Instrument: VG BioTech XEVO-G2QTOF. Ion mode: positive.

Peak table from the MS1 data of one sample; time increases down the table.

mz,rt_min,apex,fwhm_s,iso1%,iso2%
174.038,3.10,8.3e2,3,-,-
239.051,3.10,5.0e2,2,-,-
370.119,3.10,1.0e3,1,-,-
423.029,3.10,4.2e2,2,-,-
162.038,3.10,5.8e2,2,-,-
205.043,3.10,3.8e2,1,-,-
422.017,3.11,8.1e2,1,-,-
498.170,3.11,5.8e2,2,-,-
158.964,3.11,5.4e2,1,-,-
371.107,3.11,4.3e2,3,-,-
189.049,3.11,6.9e2,3,-,-
131.050,3.11,4.4e2,4,-,-
370.122,3.11,6.6e2,1,26,-
131.046,3.11,4.0e2,3,-,-
351.106,3.11,3.8e2,1,-,-
422.023,3.12,1.0e3,1,-,-
190.056,3.12,5.8e2,3,-,-
368.108,3.12,3.9e2,1,-,-
450.115,3.12,7.8e2,3,-,-
613.172,3.12,3.9e2,2,-,-
303.052,3.15,4.5e2,2,-,-
138.055,3.15,4.3e2,2,-,-
169.978,3.16,4.9e2,1,-,-
759.218,3.16,4.0e2,3,-,-
194.050,3.16,4.0e2,2,-,-
465.101,3.16,5.4e2,3,-,-
465.109,3.16,5.0e2,1,-,-
369.123,3.16,5.7e2,1,-,-
130.160,3.17,9.8e2,2,-,-
295.127,3.17,1.0e3,2,24,-
166.087,3.17,5.2e2,2,-,-
158.958,3.17,9.7e2,1,-,-
331.130,3.18,8.1e2,2,-,-
369.116,3.18,4.6e2,1,-,-
186.956,3.18,8.1e2,5,-,-
186.959,3.18,5.8e2,1,-,-
165.056,3.18,4.4e2,1,17,-
193.053,3.19,7.4e2,1,-,-
449.117,3.19,4.8e2,1,-,-
165.052,3.19,4.5e2,1,-,-
